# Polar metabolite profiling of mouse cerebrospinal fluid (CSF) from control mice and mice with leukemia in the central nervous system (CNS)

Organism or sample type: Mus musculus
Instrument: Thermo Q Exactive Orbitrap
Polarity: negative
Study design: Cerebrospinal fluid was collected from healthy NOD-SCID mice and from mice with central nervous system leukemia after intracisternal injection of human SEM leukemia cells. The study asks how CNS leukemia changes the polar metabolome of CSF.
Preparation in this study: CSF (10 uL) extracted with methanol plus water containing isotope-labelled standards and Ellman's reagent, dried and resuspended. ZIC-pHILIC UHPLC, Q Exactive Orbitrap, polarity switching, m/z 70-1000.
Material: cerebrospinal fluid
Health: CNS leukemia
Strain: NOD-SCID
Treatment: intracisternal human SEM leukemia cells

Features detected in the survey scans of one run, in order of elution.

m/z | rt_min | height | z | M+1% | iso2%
575.950 | 2.05 | 1.9e6 | 1 | 25 | -
167.038 | 2.05 | 1.3e6 | - | - | -
449.049 | 2.05 | 6.5e5 | 1 | 20 | -
250.064 | 2.07 | 1.3e6 | - | - | -
344.027 | 2.08 | 6.5e5 | - | - | -
279.045 | 2.08 | 4.9e5 | - | - | -
472.979 | 2.08 | 4.7e5 | 1 | 27 | -
682.016 | 2.10 | 3.2e6 | 1 | 32 | 16
389.128 | 2.10 | 7.5e5 | 1 | 20 | -
168.984 | 2.10 | 5.8e6 | - | - | -
185.987 | 2.10 | 3.3e6 | 1 | 7 | -
242.176 | 2.10 | 2.6e6 | 1 | 12 | -
208.044 | 2.10 | 2.5e6 | - | - | -
185.028 | 2.10 | 2.3e6 | 1 | 7 | -
517.023 | 2.10 | 1.5e6 | 1 | 30 | -
233.076 | 2.10 | 9.2e5 | - | - | -
255.045 | 2.10 | 6.8e5 | - | - | -
137.978 | 2.10 | 6.8e5 | - | - | -
139.994 | 2.10 | 6.6e5 | - | - | -
154.981 | 2.10 | 6.3e5 | - | - | -
390.041 | 2.10 | 6.1e5 | 1 | 11 | -
82.996 | 2.10 | 4.8e5 | - | - | -
87.986 | 2.10 | 4.6e5 | - | - | -
197.996 | 2.13 | 2.3e6 | - | - | -
275.136 | 2.13 | 1.4e6 | 1 | 10 | -
321.001 | 2.13 | 1.2e6 | 1 | 11 | -
180.030 | 2.13 | 7.2e5 | - | - | -
393.982 | 2.13 | 6.9e5 | 1 | 14 | -
199.994 | 2.13 | 6.2e5 | - | - | -
289.932 | 2.13 | 5.7e5 | - | - | -
348.605 | 2.13 | 4.6e5 | - | - | -
211.025 | 2.13 | 4.5e5 | - | - | -
517.990 | 2.15 | 2.1e6 | 1 | 22 | 34
697.216 | 2.15 | 1.1e6 | 1 | 37 | 14
299.041 | 2.16 | 3.5e6 | 1 | 12 | -
304.113 | 2.16 | 3.3e6 | 1 | 17 | 4
481.998 | 2.16 | 1.4e6 | 1 | 15 | -
246.039 | 2.16 | 1.1e6 | - | - | -
237.125 | 2.16 | 1.1e6 | 1 | 20 | -
209.009 | 2.16 | 1.1e6 | - | - | -
561.971 | 2.16 | 8.6e5 | 1 | 24 | 8
171.103 | 2.16 | 8.2e5 | - | - | -
312.055 | 2.16 | 8.0e5 | 1 | 23 | -
258.120 | 2.16 | 6.1e5 | - | - | -
285.126 | 2.16 | 5.5e5 | - | - | -
252.080 | 2.16 | 5.3e5 | - | - | -
315.143 | 2.16 | 5.2e5 | - | - | -
513.995 | 2.16 | 5.1e5 | 1 | 29 | -
435.034 | 2.16 | 5.1e5 | 1 | 28 | -
224.057 | 2.16 | 4.7e5 | - | - | -
646.988 | 2.18 | 3.3e6 | 1 | 28 | 17
394.118 | 2.18 | 2.6e6 | 1 | 20 | 41
577.028 | 2.18 | 9.6e5 | 1 | 38 | -
496.067 | 2.18 | 5.1e5 | - | - | -
661.058 | 2.18 | 4.9e6 | 1 | 37 | 11
115.077 | 2.18 | 3.4e6 | - | - | -
207.041 | 2.18 | 5.4e5 | - | - | -
197.009 | 2.21 | 1.9e6 | - | - | -
107.062 | 2.24 | 4.2e6 | - | - | -
155.019 | 2.24 | 6.5e5 | - | - | -
208.025 | 2.26 | 1.4e6 | - | - | -
135.051 | 2.26 | 1.1e6 | - | - | -
275.013 | 2.26 | 1.1e6 | 1 | 16 | -
89.025 | 2.29 | 1.7e6 | - | - | -
391.082 | 2.29 | 7.5e5 | 1 | 15 | -
135.052 | 2.32 | 1.1e6 | - | - | -
154.026 | 2.32 | 6.1e5 | - | - | -
127.004 | 2.32 | 4.6e5 | - | - | -
135.098 | 2.34 | 5.3e5 | - | - | -
239.020 | 2.34 | 4.7e5 | - | - | -
155.986 | 2.37 | 5.8e6 | 1 | 6 | 30
151.051 | 2.37 | 5.5e6 | 1 | 7 | -
129.056 | 2.37 | 2.7e6 | - | - | -
135.062 | 2.37 | 1.6e6 | - | - | -
497.093 | 2.37 | 1.6e6 | 1 | 26 | 9
259.034 | 2.37 | 1.2e6 | - | - | -
126.996 | 2.37 | 1.1e6 | - | - | -
140.035 | 2.37 | 8.4e5 | - | - | -
121.077 | 2.37 | 8.1e5 | - | - | -
152.036 | 2.37 | 6.3e5 | - | - | -
197.049 | 2.37 | 6.0e5 | - | - | -
229.023 | 2.37 | 6.0e5 | - | - | -
125.988 | 2.37 | 5.6e5 | - | - | -
197.013 | 2.37 | 4.7e5 | - | - | -
199.976 | 2.40 | 1.6e6 | - | - | -
253.047 | 2.40 | 1.2e6 | - | - | -
145.077 | 2.40 | 7.3e5 | - | - | -
491.106 | 2.40 | 6.4e5 | 1 | 46 | -
257.030 | 2.40 | 5.6e5 | - | - | -
285.026 | 2.40 | 5.3e5 | 1 | 23 | -
163.025 | 2.40 | 4.6e5 | - | - | -
236.049 | 2.42 | 1.2e6 | - | - | -
238.064 | 2.42 | 1.1e6 | 1 | 20 | 34
137.063 | 2.42 | 7.4e5 | - | - | -
112.986 | 2.42 | 6.5e5 | - | - | -
201.973 | 2.42 | 6.4e5 | - | - | -
370.050 | 2.42 | 6.2e5 | - | - | -
135.014 | 2.42 | 5.5e5 | - | - | -
120.067 | 2.45 | 1.6e6 | - | - | -
108.065 | 2.45 | 4.7e5 | - | - | -
396.961 | 2.47 | 5.5e5 | 1 | 15 | -
136.054 | 2.48 | 1.7e6 | - | - | -
193.025 | 2.48 | 1.4e6 | 1 | 16 | -
109.041 | 2.48 | 1.3e6 | - | - | -
119.062 | 2.48 | 1.0e6 | - | - | -
150.043 | 2.48 | 8.7e5 | - | - | -
108.046 | 2.48 | 7.0e5 | - | - | -
134.049 | 2.48 | 6.6e5 | - | - | -
199.007 | 2.48 | 5.2e5 | - | - | -
178.984 | 2.50 | 8.6e5 | - | - | -
112.040 | 2.50 | 7.1e5 | - | - | -
117.046 | 2.50 | 4.6e5 | - | - | -
94.981 | 2.53 | 5.8e6 | - | - | -
369.047 | 2.53 | 3.8e6 | - | - | -
129.019 | 2.53 | 3.0e6 | - | - | -
167.046 | 2.53 | 1.7e6 | 1 | 17 | -
137.036 | 2.53 | 1.6e6 | - | - | -
122.025 | 2.53 | 1.3e6 | - | - | -
149.000 | 2.53 | 1.0e6 | - | - | -
106.017 | 2.53 | 7.6e5 | - | - | -
105.046 | 2.53 | 6.8e5 | - | - | -
477.036 | 2.53 | 5.6e5 | - | - | -
172.052 | 2.53 | 5.4e5 | - | - | -
133.041 | 2.56 | 2.4e6 | - | - | -
317.052 | 2.56 | 2.1e6 | 1 | 17 | 12
151.040 | 2.56 | 1.6e6 | - | - | -
172.991 | 2.56 | 1.6e6 | - | - | -
393.050 | 2.56 | 1.0e6 | - | - | -
139.052 | 2.56 | 7.2e5 | - | - | -
137.061 | 2.56 | 6.3e5 | - | - | -
148.988 | 2.56 | 6.0e5 | - | - | -
172.025 | 2.58 | 6.9e5 | - | - | -
362.994 | 2.61 | 1.6e6 | 1 | 15 | -
135.062 | 2.61 | 1.3e6 | - | - | -
178.984 | 2.61 | 9.9e5 | - | - | -
135.099 | 2.61 | 5.2e5 | - | - | -
91.022 | 2.64 | 2.6e6 | - | - | -
171.012 | 2.64 | 1.9e6 | 1 | 12 | -
123.010 | 2.64 | 8.6e5 | - | - | -
149.000 | 2.64 | 8.5e5 | - | - | -
179.056 | 2.64 | 8.2e5 | - | - | -
329.052 | 2.64 | 7.0e5 | 1 | 23 | -
483.023 | 2.64 | 6.6e5 | - | - | -
242.067 | 2.64 | 4.5e5 | - | - | -
83.014 | 2.66 | 4.8e6 | 1 | 9 | -
225.041 | 2.66 | 1.9e6 | - | - | -
515.982 | 2.66 | 1.8e6 | 1 | 25 | -
179.001 | 2.66 | 1.1e6 | - | - | -
257.982 | 2.66 | 1.0e6 | - | - | -
477.008 | 2.66 | 8.4e5 | 1 | 18 | -
178.999 | 2.66 | 7.3e5 | - | - | -
85.030 | 2.69 | 9.1e5 | - | - | -
165.993 | 2.69 | 7.0e5 | - | - | -
353.052 | 2.72 | 2.3e6 | 1 | 16 | 1
226.036 | 2.72 | 1.2e6 | - | - | -
381.982 | 2.72 | 1.2e6 | 1 | 19 | -
209.003 | 2.72 | 1.0e6 | - | - | -
139.007 | 2.72 | 7.8e5 | - | - | -
355.031 | 2.72 | 7.8e5 | - | - | -
121.983 | 2.72 | 7.4e5 | - | - | -
279.015 | 2.72 | 5.6e5 | - | - | -
139.023 | 2.72 | 4.8e5 | - | - | -
253.036 | 2.72 | 4.6e5 | - | - | -
220.019 | 2.74 | 4.8e6 | - | - | -
178.986 | 2.74 | 1.4e6 | - | - | -
131.071 | 2.74 | 1.4e6 | - | - | -
178.984 | 2.74 | 1.3e6 | - | - | -
179.992 | 2.74 | 1.2e6 | - | - | -
181.062 | 2.74 | 7.9e5 | - | - | -
204.124 | 2.77 | 7.2e5 | - | - | -
148.988 | 2.77 | 6.8e5 | - | - | -
135.002 | 2.77 | 5.5e5 | - | - | -
138.020 | 2.80 | 5.7e6 | - | - | -
257.982 | 2.80 | 5.5e6 | - | - | -
306.986 | 2.80 | 5.2e6 | 1 | 9 | 8
364.992 | 2.80 | 1.9e6 | 1 | 16 | -
197.009 | 2.80 | 1.8e6 | - | - | -
259.985 | 2.80 | 1.1e6 | - | - | -
350.976 | 2.80 | 9.8e5 | 1 | 16 | -
180.996 | 2.80 | 6.2e5 | - | - | -
284.024 | 2.80 | 4.5e5 | - | - | -
109.041 | 2.82 | 1.4e6 | - | - | -
295.010 | 2.82 | 1.2e6 | 1 | 14 | -
179.000 | 2.82 | 1.0e6 | - | - | -
127.051 | 2.82 | 7.4e5 | - | - | -
149.000 | 2.82 | 6.9e5 | - | - | -
148.023 | 2.82 | 5.5e5 | - | - | -
133.051 | 2.82 | 5.0e5 | - | - | -
129.019 | 2.85 | 3.5e6 | - | - | -
195.004 | 2.85 | 3.1e6 | - | - | -
154.999 | 2.85 | 1.8e6 | - | - | -
257.982 | 2.85 | 8.3e5 | - | - | -
138.020 | 2.88 | 5.3e6 | - | - | -
468.954 | 2.88 | 1.3e6 | - | - | -
449.970 | 2.88 | 1.2e6 | 1 | 20 | -
261.937 | 2.88 | 1.2e6 | - | - | -
124.003 | 2.88 | 7.9e5 | - | - | -
139.007 | 2.88 | 6.8e5 | - | - | -
126.012 | 2.88 | 6.7e5 | - | - | -
224.986 | 2.88 | 6.1e5 | - | - | -
